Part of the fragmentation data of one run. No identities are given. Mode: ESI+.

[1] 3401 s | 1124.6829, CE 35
864.569=2.6
994.965=2.8
995.668=4.3
1038.583=5.9
1066.422=100.0
1067.623=8.5
1096.592=3.6
1106.531=27.8

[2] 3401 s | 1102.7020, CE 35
339.073=7.0
357.141=4.7
391.181=4.3
485.475=16.2
486.386=17.6
487.349=3.9
515.212=4.1
598.497=4.6
607.191=8.5
608.356=7.9
647.237=21.7
648.142=26.0
665.263=68.3
666.352=100.0
746.265=5.8
874.389=4.9
892.187=10.9
893.416=12.4
989.468=7.5
1044.261=36.5
1074.378=6.3
1084.410=38.9

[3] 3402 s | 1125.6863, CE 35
864.462=2.4
865.388=2.7
995.622=3.8
996.499=6.4
1038.576=2.2
1039.537=6.1
1066.459=29.7
1067.542=100.0
1068.679=7.7
1097.575=3.1
1106.751=8.4
1107.590=23.0
1108.697=2.4

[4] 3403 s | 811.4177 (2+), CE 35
665.757=9.5
666.491=21.2
680.035=73.1
680.927=17.9
722.290=8.4
723.045=15.7
727.678=6.4
736.582=100.0
737.391=23.5
787.795=4.1
788.500=13.2
793.338=5.7
794.020=4.4
994.398=4.3
995.390=4.4
1065.319=9.4
1066.424=8.4
1164.475=17.6
1165.455=16.0
1166.445=6.5
1221.411=10.8
1222.384=12.2

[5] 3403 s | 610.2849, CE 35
174.137=2.8
195.095=15.5
236.198=9.0
365.146=13.9
366.203=5.3
368.096=10.0
369.281=2.6
380.230=2.2
397.192=87.6
398.236=20.4
404.213=2.2
434.176=2.2
435.478=2.2
436.198=12.4
437.235=2.3
448.160=100.0
449.227=30.9
577.213=17.6
578.228=7.9
591.152=2.1
592.214=3.0

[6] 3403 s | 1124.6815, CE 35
863.444=2.2
864.481=4.2
949.633=3.2
994.540=4.3
995.540=8.9
1038.564=6.3
1065.668=42.4
1066.541=100.0
1067.602=7.3
1096.553=3.5
1105.779=9.4
1106.640=24.5

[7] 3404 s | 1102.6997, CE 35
339.165=7.7
340.255=4.8
485.294=21.9
486.191=14.2
487.264=7.0
504.250=6.5
505.243=5.4
607.390=12.4
608.325=11.7
647.165=19.2
648.116=30.5
665.276=87.1
666.226=100.0
746.279=5.2
834.092=6.0
892.211=4.5
892.818=3.5
893.452=3.8
989.426=3.8
1043.805=6.9
1044.425=38.2
1084.567=43.6

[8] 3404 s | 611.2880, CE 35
174.131=3.6
195.137=16.6
196.227=6.1
224.228=3.5
236.179=7.3
237.200=3.5
365.200=6.5
366.224=12.9
367.189=3.9
368.166=5.2
369.136=9.9
397.195=38.3
398.206=90.4
399.193=15.3
436.096=9.1
437.175=12.5
448.240=47.0
449.229=100.0
450.203=21.3
578.150=27.4
579.290=7.0
593.336=3.4

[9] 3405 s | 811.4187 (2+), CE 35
308.190=3.6
666.065=26.5
666.943=3.9
680.073=74.6
680.980=12.0
722.692=19.0
727.650=5.9
728.460=3.7
736.573=100.0
737.446=18.1
788.076=17.3
788.943=6.1
793.227=8.6
794.094=4.2
994.365=5.7
1065.434=8.5
1066.463=6.9
1164.430=19.2
1165.477=16.3
1166.467=4.6
1221.535=12.0
1222.479=10.7

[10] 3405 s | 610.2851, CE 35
174.204=2.7
192.136=2.0
195.101=15.0
224.156=2.6
236.109=7.3
336.133=2.3
348.212=2.2
365.186=11.3
366.299=4.7
368.173=11.6
397.208=81.0
398.240=22.6
404.136=2.0
434.239=2.5
435.481=2.1
436.140=11.8
437.193=2.1
448.148=100.0
449.189=29.8
577.250=20.0
578.313=8.2
592.250=4.7

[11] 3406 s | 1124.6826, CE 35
864.450=3.6
994.459=2.9
995.490=7.4
1038.527=6.3
1065.513=28.4
1066.495=100.0
1067.571=7.7
1096.626=3.1
1105.690=7.6
1106.547=23.6

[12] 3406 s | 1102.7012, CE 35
339.060=7.4
391.284=4.3
485.240=21.5
486.180=19.0
487.147=7.3
504.340=4.9
607.254=13.3
608.380=11.0
647.299=34.3
648.348=21.7
665.205=96.1
666.213=100.0
745.852=8.7
874.499=5.7
892.227=11.3
893.183=4.7
971.535=5.2
989.477=8.6
1043.430=7.5
1044.271=25.2
1083.606=16.7
1084.576=30.4

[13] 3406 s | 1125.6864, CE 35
864.402=2.7
865.539=2.9
950.566=2.7
996.590=7.1
1039.172=4.7
1039.886=2.6
1063.542=2.1
1066.739=18.4
1067.542=100.0
1068.550=7.7
1097.536=4.4
1106.994=5.2
1107.624=23.5

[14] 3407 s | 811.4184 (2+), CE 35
308.187=3.4
666.112=20.8
666.882=4.7
680.063=68.2
680.909=15.1
722.357=7.6
722.998=13.1
727.737=6.2
736.584=100.0
737.438=17.0
787.785=7.5
788.558=13.5
793.112=6.4
793.870=4.5
994.368=4.3
1065.405=7.8
1066.410=6.5
1164.433=19.2
1165.429=16.9
1166.449=5.0
1221.463=10.1
1222.514=9.8

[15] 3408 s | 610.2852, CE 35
174.212=2.8
195.231=17.3
224.195=3.1
236.143=8.3
336.190=2.4
348.245=2.1
365.227=11.9
366.197=4.5
368.108=10.3
397.231=83.9
398.227=18.6
434.173=2.6
436.120=13.1
437.244=2.6
448.196=100.0
449.184=22.0
560.189=2.1
577.191=19.1
578.221=6.9
591.224=2.0
592.261=3.2

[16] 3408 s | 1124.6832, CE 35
864.448=3.1
949.563=2.2
994.507=3.4
995.511=7.4
1038.584=5.6
1065.476=36.3
1066.536=100.0
1067.645=5.0
1096.560=3.3
1105.587=8.0
1106.584=24.8

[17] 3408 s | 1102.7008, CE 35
338.989=7.2
391.243=6.1
485.247=16.0
486.227=27.9
487.216=5.7
505.350=5.1
607.181=10.0
608.261=16.1
620.177=5.0
632.152=4.8
647.192=25.9
648.266=26.8
665.188=83.5
666.260=100.0
892.482=5.5
893.349=5.6
971.358=4.9
989.521=4.8
1043.665=7.1
1044.348=21.6
1083.388=5.6
1084.546=37.7

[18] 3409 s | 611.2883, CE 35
174.223=3.2
195.081=14.6
196.161=6.9
236.209=6.2
237.086=3.6
337.243=2.9
365.202=6.7
366.226=12.6
367.278=2.9
368.237=5.0
369.205=6.9
397.247=40.6
398.226=78.8
399.174=15.7
436.296=8.2
437.162=12.2
448.178=42.9
449.186=100.0
450.277=17.2
578.231=24.5
579.242=8.7
593.303=3.9

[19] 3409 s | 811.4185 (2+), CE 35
665.666=2.4
666.276=19.3
667.024=7.8
680.176=45.7
680.901=15.7
722.933=15.9
727.951=5.8
736.875=100.0
737.817=3.9
788.403=13.5
793.566=5.7
794.398=3.1
994.324=2.9
995.278=3.2
1065.295=4.6
1066.372=10.0
1164.426=13.5
1165.451=19.7
1166.547=6.3
1221.544=5.4
1222.450=10.2
1223.456=4.3

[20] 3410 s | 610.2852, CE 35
174.140=3.1
192.099=2.6
195.126=15.1
224.209=2.2
236.203=8.2
365.243=12.2
366.241=4.9
368.110=9.3
369.283=2.0
397.212=82.9
398.197=16.8
434.152=2.5
436.103=12.8
437.171=2.6
448.214=100.0
449.211=20.2
577.241=19.2
578.345=6.4
591.168=2.0
592.199=3.1

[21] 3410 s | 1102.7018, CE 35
339.285=9.4
340.222=4.3
485.279=17.2
486.231=22.9
487.219=7.6
504.337=8.6
536.133=4.1
537.281=4.0
607.260=7.9
608.274=11.8
632.446=4.6
647.196=25.1
648.281=26.7
665.209=82.5
666.298=100.0
860.210=4.7
875.212=5.2
892.435=6.7
893.366=6.0
971.457=6.4
1044.295=30.2
1084.421=32.1

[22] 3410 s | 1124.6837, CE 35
864.587=2.8
949.666=2.3
994.256=2.0
995.477=9.0
1038.584=6.4
1062.642=2.1
1065.670=16.9
1066.547=100.0
1067.609=8.3
1096.666=2.6
1106.039=5.4
1106.650=20.8
1107.583=3.0

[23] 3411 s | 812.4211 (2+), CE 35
666.694=21.0
667.399=10.8
680.159=25.3
681.002=61.1
681.985=5.4
722.738=7.7
723.596=23.4
728.604=5.1
736.654=31.1
737.537=100.0
738.459=8.0
789.054=19.5
793.810=5.0
794.542=9.5
1066.413=6.5
1067.335=7.5
1165.498=13.6
1166.469=15.8
1167.396=7.9
1222.406=5.9
1223.407=10.7
1224.504=5.0

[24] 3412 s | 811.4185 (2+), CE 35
665.782=18.1
666.467=18.5
680.039=100.0
680.973=17.9
722.633=28.2
723.401=5.0
727.324=4.7
728.148=8.2
736.227=71.0
736.936=90.6
788.001=20.1
789.007=5.8
793.027=10.2
793.916=7.3
994.402=6.8
1065.380=10.4
1066.376=8.5
1164.421=28.8
1165.402=21.1
1166.397=5.9
1221.469=15.0
1222.472=11.2

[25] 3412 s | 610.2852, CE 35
192.231=2.1
195.116=15.9
224.213=3.0
236.183=8.0
348.169=2.2
365.193=11.9
366.304=4.5
368.102=9.7
380.197=2.1
397.220=85.6
398.307=20.1
434.249=2.7
436.091=12.9
437.230=2.8
448.199=100.0
449.259=23.0
577.185=18.3
578.346=6.6
591.306=2.2
592.205=2.8

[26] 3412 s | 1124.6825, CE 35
864.482=3.9
899.464=2.3
949.502=2.5
994.745=2.9
995.529=8.0
1037.687=2.2
1038.555=5.5
1065.487=23.5
1066.523=100.0
1067.546=8.5
1096.538=4.0
1105.574=4.0
1106.622=27.0

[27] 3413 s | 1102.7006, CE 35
339.139=6.4
357.115=3.0
391.268=5.9
485.294=10.9
486.279=18.0
505.319=3.7
514.494=2.8
599.262=2.8
607.142=8.8
608.391=6.0
647.208=19.3
648.332=22.1
665.210=62.6
666.282=100.0
746.278=4.5
835.182=3.1
892.261=9.0
893.383=7.4
971.347=3.6
989.447=4.1
1044.265=24.8
1084.576=32.9

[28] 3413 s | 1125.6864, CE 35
864.598=2.9
865.565=2.6
995.431=2.6
996.551=8.4
1039.515=6.4
1063.660=2.6
1066.692=21.1
1067.608=100.0
1068.523=7.5
1097.731=2.4
1107.023=4.2
1107.649=25.1
1108.700=3.3

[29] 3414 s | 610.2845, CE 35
174.183=3.2
192.165=2.3
195.123=15.9
224.094=2.4
236.152=8.5
348.227=2.1
365.227=12.6
366.301=4.9
368.206=8.9
397.226=86.1
398.306=19.8
434.161=4.4
436.160=14.1
437.243=2.6
448.146=100.0
449.202=24.8
577.210=17.4
578.277=7.8
591.250=2.3
592.172=3.3

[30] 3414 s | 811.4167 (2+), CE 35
657.687=3.1
666.050=19.8
666.846=3.2
680.077=69.9
680.996=10.7
722.660=17.2
727.827=8.6
736.576=100.0
737.452=17.9
788.102=15.8
793.240=5.9
793.960=4.9
994.381=4.2
995.366=3.5
1065.358=7.0
1066.434=6.2
1164.428=20.6
1165.494=14.8
1166.443=3.4
1221.429=7.9
1222.411=7.9
1223.403=3.2

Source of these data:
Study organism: Spinacia oleracea
Mass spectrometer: LTQ-FT (Thermo Fisher Scientific)
Run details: treatment: no film; organism: Spinacia oleracea; cultivar: Nihon
